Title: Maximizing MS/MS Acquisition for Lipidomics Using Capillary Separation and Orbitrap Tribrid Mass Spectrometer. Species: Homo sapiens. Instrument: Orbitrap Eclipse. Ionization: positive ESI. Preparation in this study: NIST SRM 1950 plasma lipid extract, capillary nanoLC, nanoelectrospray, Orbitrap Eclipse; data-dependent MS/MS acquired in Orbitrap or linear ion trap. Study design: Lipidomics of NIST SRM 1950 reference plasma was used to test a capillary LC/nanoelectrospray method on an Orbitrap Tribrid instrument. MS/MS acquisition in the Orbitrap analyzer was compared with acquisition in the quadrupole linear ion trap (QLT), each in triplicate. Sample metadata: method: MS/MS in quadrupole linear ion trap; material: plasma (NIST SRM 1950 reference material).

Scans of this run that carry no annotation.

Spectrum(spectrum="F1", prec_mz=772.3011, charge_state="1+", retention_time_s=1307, peaks=[(86.090,6),(148.997,6),(184.077,100),(185.064,16),(221.099,7),(225.042,10),(239.035,13),(299.075,9),(490.144,16),(534.000,5)])

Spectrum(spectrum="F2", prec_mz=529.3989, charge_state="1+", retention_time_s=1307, peaks=[(104.050,74),(184.012,100),(469.476,4),(511.499,22)])

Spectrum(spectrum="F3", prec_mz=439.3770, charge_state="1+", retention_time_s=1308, peaks=[(57.019,65),(71.088,51),(81.102,34),(83.017,35),(85.059,41),(95.072,100),(109.063,71),(183.163,76),(327.130,38),(383.147,73)])

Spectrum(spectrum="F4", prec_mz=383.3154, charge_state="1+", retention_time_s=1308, peaks=[(57.015,22),(67.017,9),(71.007,12),(81.066,9),(85.012,14),(95.110,17),(173.070,12),(187.158,8),(327.125,15),(383.321,100)])

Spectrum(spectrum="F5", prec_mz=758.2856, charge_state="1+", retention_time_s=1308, peaks=[(83.093,4),(97.059,4),(111.071,5),(184.128,100),(299.079,11),(359.099,5),(381.301,5),(476.062,49),(519.996,26)])

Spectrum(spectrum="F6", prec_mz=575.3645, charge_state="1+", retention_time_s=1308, peaks=[(81.105,12),(82.977,5),(95.042,6),(123.164,6),(128.954,7),(407.110,12),(445.196,6),(463.289,99),(519.325,100),(557.619,11)])

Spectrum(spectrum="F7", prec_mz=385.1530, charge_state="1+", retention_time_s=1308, peaks=[(73.003,29),(149.028,39),(151.087,26),(165.020,54),(223.147,46),(225.035,67),(227.012,100),(239.140,47),(241.191,49),(331.112,68)])

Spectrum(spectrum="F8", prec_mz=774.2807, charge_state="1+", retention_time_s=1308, peaks=[(146.986,15),(184.100,100),(355.116,7),(476.025,19),(510.895,8),(514.892,10),(519.998,14),(571.583,7),(593.518,30),(717.555,10)])

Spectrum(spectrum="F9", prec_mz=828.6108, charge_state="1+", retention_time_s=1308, peaks=[(86.043,10),(146.962,8),(184.115,100),(185.005,4),(642.128,4),(643.513,4),(644.567,11),(645.512,35),(769.544,9)])

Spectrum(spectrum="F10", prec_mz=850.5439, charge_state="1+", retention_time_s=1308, peaks=[(72.993,9),(86.049,12),(184.111,91),(264.127,11),(298.907,10),(355.127,37),(490.356,10),(573.504,100),(573.927,9),(667.451,30)])

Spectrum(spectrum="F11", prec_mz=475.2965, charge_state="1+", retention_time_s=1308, peaks=[(56.958,4),(250.917,6),(307.167,33),(363.257,100),(419.345,33)])

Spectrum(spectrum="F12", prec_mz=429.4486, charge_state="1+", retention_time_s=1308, peaks=[(97.866,42),(247.301,80),(261.277,65),(275.278,76),(303.331,81),(317.318,60),(331.339,43),(373.391,54),(401.415,100),(411.479,54)])

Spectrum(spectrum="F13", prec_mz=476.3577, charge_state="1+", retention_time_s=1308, peaks=[(148.952,55),(166.958,59),(221.104,85),(225.066,97),(239.083,100),(295.160,73),(298.996,94),(364.144,19),(369.145,84),(381.310,37)])

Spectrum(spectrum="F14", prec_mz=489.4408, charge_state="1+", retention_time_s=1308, peaks=[(105.038,12),(123.068,12),(152.903,7),(321.087,10),(328.223,7),(364.308,100),(377.234,36),(411.029,7),(433.289,49),(471.309,10)])

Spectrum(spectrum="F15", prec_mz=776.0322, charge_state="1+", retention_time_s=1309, peaks=[(426.760,43),(468.889,66),(510.960,100),(514.801,69),(519.984,45),(542.890,43),(564.959,30),(578.957,57),(606.044,48),(715.976,80)])

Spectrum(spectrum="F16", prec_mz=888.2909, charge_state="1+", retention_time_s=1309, peaks=[(81.055,10),(95.081,14),(109.100,6),(155.089,18),(249.263,6),(267.263,25),(292.304,7),(310.258,100),(315.296,8),(442.260,7)])

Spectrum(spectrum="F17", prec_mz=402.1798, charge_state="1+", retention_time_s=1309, peaks=[(99.034,91),(100.103,33),(222.073,31),(224.972,50),(226.026,60),(239.027,28),(240.084,34),(291.090,34),(296.182,51),(347.246,100)])

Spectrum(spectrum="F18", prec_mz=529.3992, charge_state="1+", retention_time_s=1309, peaks=[(127.118,14),(184.040,20),(185.060,5),(369.335,100)])

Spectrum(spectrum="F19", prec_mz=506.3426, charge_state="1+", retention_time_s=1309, peaks=[(123.083,16),(314.378,32),(315.328,100),(451.311,6)])

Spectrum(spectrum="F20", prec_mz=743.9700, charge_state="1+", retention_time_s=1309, peaks=[(412.762,35),(454.925,30),(469.914,51),(489.907,61),(511.832,75),(525.849,24),(534.024,29),(538.839,100),(620.722,64),(621.025,50)])

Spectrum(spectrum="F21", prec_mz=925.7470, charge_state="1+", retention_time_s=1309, peaks=[(203.205,5),(219.022,5),(391.341,5),(449.288,5),(469.333,46),(479.343,100),(479.824,8),(654.416,7),(661.322,5),(831.304,5)])

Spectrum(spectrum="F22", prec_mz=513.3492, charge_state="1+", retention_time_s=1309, peaks=[(127.082,8),(369.320,10),(401.255,31),(457.315,100)])

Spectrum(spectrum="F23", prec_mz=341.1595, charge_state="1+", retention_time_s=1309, peaks=[(54.909,13),(57.000,7),(69.078,4),(71.070,6),(73.059,36),(81.011,7),(91.063,28),(95.112,4),(99.094,100),(325.058,12)])

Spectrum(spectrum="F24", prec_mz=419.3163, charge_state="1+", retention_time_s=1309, peaks=[(57.013,79),(71.088,100),(72.037,43),(84.988,58),(149.008,79),(149.899,52),(150.947,43),(171.122,81),(172.211,43),(403.459,28)])

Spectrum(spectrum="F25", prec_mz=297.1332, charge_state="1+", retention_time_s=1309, peaks=[(56.997,51),(69.053,25),(72.986,26),(80.963,29),(91.031,21),(97.114,21),(225.131,20),(225.900,19),(227.015,100),(282.986,22)])

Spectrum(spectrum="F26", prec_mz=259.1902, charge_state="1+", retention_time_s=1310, peaks=[(57.040,60),(99.018,57),(111.059,91),(121.028,60),(123.037,100),(129.001,68),(175.140,94),(201.047,55),(203.031,67),(241.106,70)])

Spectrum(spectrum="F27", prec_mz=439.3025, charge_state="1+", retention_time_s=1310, peaks=[(56.962,13),(71.006,8),(83.076,5),(85.075,8),(95.112,10),(183.079,10),(327.179,23),(379.346,11),(383.094,31),(439.302,100)])

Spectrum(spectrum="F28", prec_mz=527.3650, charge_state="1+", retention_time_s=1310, peaks=[(359.144,9),(415.250,100),(471.338,83),(471.881,5)])

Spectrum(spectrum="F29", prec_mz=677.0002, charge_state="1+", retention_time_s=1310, peaks=[(356.764,15),(384.762,21),(385.757,59),(427.776,58),(442.865,20),(469.858,57),(484.791,19),(512.027,69),(526.910,47),(553.998,100)])

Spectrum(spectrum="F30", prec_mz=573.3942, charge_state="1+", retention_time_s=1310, peaks=[(181.043,23),(225.067,12),(293.090,100),(349.112,74),(392.227,17),(405.151,86),(461.347,48),(489.298,16),(517.272,50),(545.370,26)])

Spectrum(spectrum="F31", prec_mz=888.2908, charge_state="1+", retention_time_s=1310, peaks=[(81.027,18),(95.066,12),(97.043,11),(137.133,11),(138.163,9),(155.190,9),(155.991,16),(268.300,21),(310.286,48),(311.221,100)])

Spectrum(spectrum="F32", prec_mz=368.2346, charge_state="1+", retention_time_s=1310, peaks=[(56.934,6),(101.066,25),(102.031,4),(197.116,11),(198.145,9),(297.008,11),(311.203,12),(312.139,23),(350.323,5),(353.251,100)])

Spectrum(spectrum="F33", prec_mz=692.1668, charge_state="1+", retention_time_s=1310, peaks=[(168.190,100),(184.005,17),(214.137,4),(232.110,5),(507.940,5),(522.761,5),(549.968,12),(631.748,6),(632.199,4)])

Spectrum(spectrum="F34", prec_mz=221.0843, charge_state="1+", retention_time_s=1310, peaks=[(56.990,5),(68.990,5),(73.054,17),(74.972,6),(80.952,6),(91.023,16),(93.067,7),(121.048,6),(148.994,100),(177.108,6)])

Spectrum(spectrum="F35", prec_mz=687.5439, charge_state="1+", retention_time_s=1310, peaks=[(184.081,100),(185.102,15),(356.087,6),(357.055,8)])

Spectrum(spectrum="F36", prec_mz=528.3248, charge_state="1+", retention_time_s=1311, peaks=[(84.917,9),(89.030,6),(104.045,56),(177.017,9),(184.091,68),(415.311,31),(416.151,100),(471.281,7),(472.263,95),(510.475,21)])

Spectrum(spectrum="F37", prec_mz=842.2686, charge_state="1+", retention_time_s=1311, peaks=[(119.082,33),(183.979,100),(540.737,18),(598.061,21),(612.116,19),(654.187,19),(679.361,27),(698.046,26),(714.145,18),(745.191,52)])

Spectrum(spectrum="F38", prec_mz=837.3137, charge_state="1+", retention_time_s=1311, peaks=[(81.049,31),(95.053,33),(111.089,24),(168.153,100),(184.027,68),(196.002,19),(265.106,28),(280.351,28),(359.944,20),(777.496,29)])

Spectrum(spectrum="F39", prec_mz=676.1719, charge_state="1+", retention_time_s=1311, peaks=[(81.053,89),(95.057,76),(180.169,35),(184.057,56),(198.150,100),(383.721,53),(467.927,68),(509.923,59),(524.982,39),(552.013,74)])

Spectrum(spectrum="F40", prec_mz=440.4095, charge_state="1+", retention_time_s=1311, peaks=[(71.061,13),(85.089,15),(95.062,14),(123.085,19),(283.289,17),(300.371,12),(328.079,20),(339.340,14),(340.314,100),(384.252,33)])

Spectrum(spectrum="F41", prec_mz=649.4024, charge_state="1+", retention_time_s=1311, peaks=[(184.130,11),(307.008,6),(363.231,21),(387.126,41),(419.240,13),(469.307,6),(481.309,18),(495.291,15),(537.262,100),(593.331,85)])

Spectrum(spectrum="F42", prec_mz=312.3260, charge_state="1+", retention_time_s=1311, peaks=[(57.022,87),(69.020,21),(95.009,30),(97.074,32),(111.115,21),(221.055,34),(222.057,67),(226.013,33),(239.108,40),(240.051,100)])

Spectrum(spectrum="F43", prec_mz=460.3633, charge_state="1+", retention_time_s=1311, peaks=[(56.960,38),(148.982,43),(158.934,100),(160.088,37),(225.040,37),(301.192,55),(349.165,46),(384.320,93),(405.276,40),(443.310,35)])

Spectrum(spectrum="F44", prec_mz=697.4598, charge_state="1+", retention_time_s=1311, peaks=[(119.016,51),(165.026,53),(184.062,56),(239.138,53),(453.207,87),(565.281,53),(567.367,83),(606.428,75),(641.357,100),(662.562,62)])

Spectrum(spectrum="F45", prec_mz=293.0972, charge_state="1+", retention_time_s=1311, peaks=[(56.979,24),(58.935,10),(101.037,82),(109.094,10),(122.960,100),(149.071,44),(197.006,19),(237.191,9),(257.108,10),(275.121,9)])

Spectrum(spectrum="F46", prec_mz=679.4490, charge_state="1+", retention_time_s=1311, peaks=[(437.197,5),(493.321,29),(495.302,12),(549.378,92),(551.440,9),(605.461,100),(607.374,5),(661.502,66)])

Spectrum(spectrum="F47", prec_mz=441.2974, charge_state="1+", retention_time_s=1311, peaks=[(68.940,8),(99.077,100),(158.926,15),(181.120,11),(265.261,11),(315.157,25),(341.387,16),(352.090,34),(381.264,19),(385.154,14)])

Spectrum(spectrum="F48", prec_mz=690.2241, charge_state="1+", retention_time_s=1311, peaks=[(184.075,12),(230.216,100),(354.948,4),(355.924,6),(357.056,12),(358.109,7),(359.082,7)])

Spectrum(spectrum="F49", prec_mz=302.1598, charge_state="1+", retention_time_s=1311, peaks=[(54.953,7),(56.929,5),(93.034,5),(99.050,100),(102.140,14),(141.073,9),(162.950,6),(202.154,5),(213.011,17)])

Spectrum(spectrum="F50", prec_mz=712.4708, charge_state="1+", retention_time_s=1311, peaks=[(151.079,20),(165.060,27),(184.101,34),(193.164,48),(221.173,22),(307.168,12),(363.132,100),(419.303,75),(475.384,22),(656.640,7)])

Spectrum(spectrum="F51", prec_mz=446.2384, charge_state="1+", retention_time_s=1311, peaks=[(69.066,35),(83.071,40),(99.000,100),(139.000,84),(149.064,34),(165.007,34),(203.054,47),(308.227,38),(359.093,39),(359.976,85)])

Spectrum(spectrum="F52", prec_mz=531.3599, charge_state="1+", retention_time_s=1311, peaks=[(119.090,5),(183.998,6),(251.059,5),(307.091,22),(363.201,100),(369.328,7),(370.384,15),(419.261,35),(475.282,12),(513.317,5)])

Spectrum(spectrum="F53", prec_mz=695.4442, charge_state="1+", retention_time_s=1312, peaks=[(133.061,23),(151.179,9),(165.103,26),(184.102,8),(193.124,100),(221.183,22),(307.082,23),(363.233,93),(419.252,49),(475.274,14)])

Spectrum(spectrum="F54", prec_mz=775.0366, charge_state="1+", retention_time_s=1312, peaks=[(383.700,42),(425.892,96),(467.880,60),(482.971,51),(509.894,100),(541.861,64),(577.968,89),(590.800,39),(605.052,71),(714.966,70)])

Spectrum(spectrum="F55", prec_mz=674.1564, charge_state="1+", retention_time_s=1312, peaks=[(95.097,25),(112.044,25),(135.169,48),(178.116,44),(184.034,100),(292.279,74),(376.034,24),(423.843,22),(465.824,38),(549.950,46)])

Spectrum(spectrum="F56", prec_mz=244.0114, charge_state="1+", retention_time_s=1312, peaks=[(55.006,54),(73.056,23),(83.080,100),(112.068,5),(129.959,6),(160.032,20),(187.951,6),(216.107,12)])

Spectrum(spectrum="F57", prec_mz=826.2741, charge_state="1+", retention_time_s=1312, peaks=[(86.005,14),(146.949,16),(184.116,49),(305.217,47),(643.560,100),(767.554,15)])

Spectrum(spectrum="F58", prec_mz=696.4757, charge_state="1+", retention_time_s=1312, peaks=[(119.068,43),(133.076,36),(193.131,100),(363.146,92),(364.058,74),(567.299,42),(605.531,62),(623.381,43),(661.449,63),(679.462,36)])

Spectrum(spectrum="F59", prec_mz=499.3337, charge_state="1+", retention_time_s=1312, peaks=[(184.063,4),(387.209,26),(443.312,100)])

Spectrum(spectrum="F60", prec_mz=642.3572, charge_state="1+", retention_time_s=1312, peaks=[(102.096,45),(220.939,5),(289.178,7),(309.052,26),(314.343,25),(329.015,100),(347.056,38),(485.400,5)])

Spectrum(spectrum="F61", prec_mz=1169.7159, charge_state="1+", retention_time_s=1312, peaks=[(252.291,17),(264.296,100),(274.085,11),(282.235,10),(506.495,12),(518.554,50),(520.495,14),(536.521,30),(536.989,9),(698.655,12)])

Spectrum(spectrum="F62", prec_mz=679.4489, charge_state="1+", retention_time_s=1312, peaks=[(339.372,9),(494.209,14),(495.262,21),(550.366,38),(551.320,73),(569.377,13),(606.365,22),(607.404,100),(625.404,17),(663.489,72)])

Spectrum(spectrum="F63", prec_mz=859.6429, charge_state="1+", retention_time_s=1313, peaks=[(184.124,12),(301.127,5),(412.940,5),(413.372,100),(441.246,6),(469.357,20),(599.570,24)])

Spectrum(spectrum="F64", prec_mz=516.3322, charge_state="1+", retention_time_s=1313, peaks=[(85.068,5),(119.099,12),(403.339,11),(404.254,34),(404.670,4),(459.307,10),(460.291,100)])

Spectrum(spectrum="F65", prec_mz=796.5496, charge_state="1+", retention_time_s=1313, peaks=[(85.999,4),(184.035,100),(227.124,4)])

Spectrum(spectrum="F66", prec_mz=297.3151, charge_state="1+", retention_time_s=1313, peaks=[(54.986,38),(56.919,53),(69.000,38),(71.061,24),(81.067,26),(83.059,29),(97.114,27),(225.003,24),(226.963,100),(283.002,22)])

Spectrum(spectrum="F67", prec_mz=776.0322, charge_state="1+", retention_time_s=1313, peaks=[(86.098,6),(142.058,7),(184.053,100),(427.906,7),(428.819,12),(470.783,7),(512.934,21),(529.111,6),(544.994,6),(608.025,8)])

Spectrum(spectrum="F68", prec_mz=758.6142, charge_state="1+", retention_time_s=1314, peaks=[(184.054,29),(265.247,9),(339.366,100),(381.284,11),(399.320,5),(603.581,68)])

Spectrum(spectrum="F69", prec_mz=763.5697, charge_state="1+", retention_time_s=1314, peaks=[(184.177,4),(361.353,5),(365.340,34),(421.315,28),(643.589,29),(703.635,100)])

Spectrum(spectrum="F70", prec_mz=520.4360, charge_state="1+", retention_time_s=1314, peaks=[(74.086,17),(86.095,5),(102.130,9),(104.124,60),(158.970,9),(165.070,6),(184.076,100),(383.334,10),(429.386,26),(502.330,17)])

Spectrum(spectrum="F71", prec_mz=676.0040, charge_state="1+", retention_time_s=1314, peaks=[(376.021,30),(383.946,24),(398.696,22),(420.040,28),(425.784,46),(440.924,24),(467.861,55),(509.886,62),(524.899,42),(552.035,100)])

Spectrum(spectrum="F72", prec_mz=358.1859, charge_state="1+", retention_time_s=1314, peaks=[(56.907,23),(81.096,17),(95.066,20),(98.980,100),(100.018,36),(149.100,30),(165.059,63),(177.142,19),(270.126,18),(341.298,33)])

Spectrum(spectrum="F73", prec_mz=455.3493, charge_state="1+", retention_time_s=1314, peaks=[(56.993,39),(109.068,42),(123.098,96),(124.145,47),(149.134,29),(213.143,31),(231.168,100),(240.264,100),(399.161,56),(437.218,29)])

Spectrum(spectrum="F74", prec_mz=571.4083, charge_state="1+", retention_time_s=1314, peaks=[(70.981,8),(83.110,9),(88.986,10),(95.112,15),(125.013,84),(133.007,7),(225.204,8),(459.320,11),(469.445,100),(515.338,15)])

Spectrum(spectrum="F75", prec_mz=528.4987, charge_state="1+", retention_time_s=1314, peaks=[(85.000,7),(104.033,65),(184.082,100),(283.310,6),(345.167,7),(360.087,7),(416.181,20),(471.242,14),(472.374,41),(510.402,20)])

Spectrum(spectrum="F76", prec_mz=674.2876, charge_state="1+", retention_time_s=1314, peaks=[(81.042,14),(95.070,21),(109.085,15),(184.014,100),(292.260,75),(310.292,49),(376.151,21),(381.724,12),(420.128,23),(550.003,11)])

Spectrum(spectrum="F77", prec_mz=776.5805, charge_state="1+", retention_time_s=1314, peaks=[(68.947,6),(86.053,31),(130.070,4),(146.953,21),(184.008,100),(216.209,6),(571.445,6),(593.431,44),(717.539,24)])

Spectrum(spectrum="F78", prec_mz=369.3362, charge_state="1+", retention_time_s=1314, peaks=[(56.962,18),(71.057,16),(99.104,12),(127.098,9),(148.962,89),(167.062,74),(225.009,7),(281.126,20),(298.967,100),(327.136,32)])

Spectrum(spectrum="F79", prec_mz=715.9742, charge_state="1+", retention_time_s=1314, peaks=[(356.827,39),(384.756,100),(426.752,78),(441.802,33),(468.938,69),(483.816,40),(510.881,85),(514.925,47),(542.943,51),(578.984,87)])

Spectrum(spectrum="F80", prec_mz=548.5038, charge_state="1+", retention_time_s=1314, peaks=[(83.038,7),(85.091,19),(95.078,13),(102.027,100),(103.132,20),(184.121,8),(395.204,8),(437.199,27),(493.272,54),(531.527,28)])

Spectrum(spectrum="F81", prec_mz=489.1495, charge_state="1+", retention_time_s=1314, peaks=[(104.942,69),(122.986,44),(320.881,15),(321.191,18),(364.408,31),(377.174,100),(411.141,29),(418.871,21),(433.227,67),(471.360,17)])

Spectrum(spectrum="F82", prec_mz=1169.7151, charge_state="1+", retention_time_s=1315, peaks=[(213.896,29),(252.197,51),(264.246,100),(265.173,34),(292.170,29),(507.517,61),(518.777,28),(519.482,25),(538.538,32),(1028.079,27)])

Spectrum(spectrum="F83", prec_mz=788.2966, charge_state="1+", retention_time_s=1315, peaks=[(81.047,12),(83.002,7),(95.055,20),(97.097,9),(109.115,12),(137.023,8),(184.021,23),(267.234,46),(292.245,7),(310.274,100)])

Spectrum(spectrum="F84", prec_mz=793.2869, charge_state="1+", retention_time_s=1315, peaks=[(68.992,20),(84.023,4),(85.999,100),(86.966,11),(111.990,5),(130.114,15),(522.047,5),(545.948,5),(590.023,5)])

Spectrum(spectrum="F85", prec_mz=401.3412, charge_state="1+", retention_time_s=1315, peaks=[(56.975,100),(71.063,84),(81.045,65),(85.116,56),(95.051,85),(97.074,57),(109.069,68),(117.039,91),(149.020,76),(165.061,79)])

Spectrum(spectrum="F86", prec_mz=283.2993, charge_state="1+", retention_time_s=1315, peaks=[(57.037,32),(69.030,44),(70.053,18),(71.084,14),(83.100,36),(84.063,19),(88.000,56),(89.066,24),(142.065,94),(143.084,100)])

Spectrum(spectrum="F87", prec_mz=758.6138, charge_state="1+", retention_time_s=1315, peaks=[(95.098,5),(184.069,100),(265.238,6),(339.304,53),(340.315,71),(341.273,40),(382.446,6),(603.685,7),(604.588,19),(605.620,73)])

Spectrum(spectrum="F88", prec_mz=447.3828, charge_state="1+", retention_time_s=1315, peaks=[(56.962,36),(68.956,12),(71.036,49),(85.074,44),(99.078,16),(149.014,100),(165.047,30),(166.952,15),(360.987,29),(429.401,33)])

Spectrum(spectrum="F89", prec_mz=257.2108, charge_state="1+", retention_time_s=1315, peaks=[(56.922,100),(71.052,26),(81.029,22),(95.083,27),(108.002,29),(109.089,23),(133.032,26),(147.060,23),(173.040,19),(201.170,29)])

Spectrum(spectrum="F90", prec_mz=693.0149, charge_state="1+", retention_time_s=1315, peaks=[(425.000,27),(439.868,24),(466.873,45),(508.919,82),(510.005,27),(523.822,67),(551.023,100),(555.966,18),(582.918,32),(633.060,32)])

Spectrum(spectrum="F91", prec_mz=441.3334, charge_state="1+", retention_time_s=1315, peaks=[(81.030,11),(95.068,15),(99.016,100),(109.070,12),(158.991,21),(199.038,13),(315.089,12),(352.100,32),(381.318,23),(385.196,12)])

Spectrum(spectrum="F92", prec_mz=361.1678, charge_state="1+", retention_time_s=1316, peaks=[(80.963,14),(213.020,15),(214.007,19),(215.828,17),(229.038,72),(230.015,100),(280.115,29),(296.141,20),(327.224,36),(334.147,16)])

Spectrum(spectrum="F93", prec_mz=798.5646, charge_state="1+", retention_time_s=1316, peaks=[(146.981,16),(184.038,100),(595.500,12),(617.534,91),(741.488,37)])

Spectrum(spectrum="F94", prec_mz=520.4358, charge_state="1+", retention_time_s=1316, peaks=[(74.047,38),(104.092,56),(105.088,15),(165.034,15),(184.078,100),(185.049,28),(429.391,13),(430.427,43),(465.297,29),(503.295,11)])

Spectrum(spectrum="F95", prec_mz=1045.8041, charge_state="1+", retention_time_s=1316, peaks=[(86.063,15),(126.109,12),(270.331,17),(469.414,60),(484.053,11),(488.137,12),(555.232,16),(599.358,100),(604.634,11),(1009.866,16)])

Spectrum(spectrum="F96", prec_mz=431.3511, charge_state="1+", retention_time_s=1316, peaks=[(57.082,15),(71.068,15),(151.106,14),(165.115,52),(166.115,44),(167.050,100),(179.133,13),(193.070,15),(207.109,20),(221.123,11)])

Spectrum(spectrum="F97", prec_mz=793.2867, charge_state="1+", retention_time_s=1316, peaks=[(68.969,26),(86.046,100),(87.101,31),(112.055,6),(130.092,12),(131.026,5),(184.070,18),(591.169,6),(611.547,14),(735.479,7)])

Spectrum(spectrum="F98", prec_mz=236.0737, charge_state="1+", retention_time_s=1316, peaks=[(56.027,12),(56.949,33),(95.012,42),(104.136,19),(105.075,13),(133.085,10),(141.000,48),(179.131,14),(180.095,36),(219.073,100)])

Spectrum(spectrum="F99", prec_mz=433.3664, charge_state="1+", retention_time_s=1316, peaks=[(57.038,34),(68.993,21),(71.037,43),(83.111,31),(97.051,30),(111.125,25),(119.077,30),(120.110,20),(151.093,40),(167.035,100)])

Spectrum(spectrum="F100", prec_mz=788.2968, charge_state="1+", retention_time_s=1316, peaks=[(83.060,7),(184.002,100),(267.314,7),(268.223,29),(294.302,12),(312.144,7),(489.783,10),(490.130,11),(534.042,28),(772.354,14)])
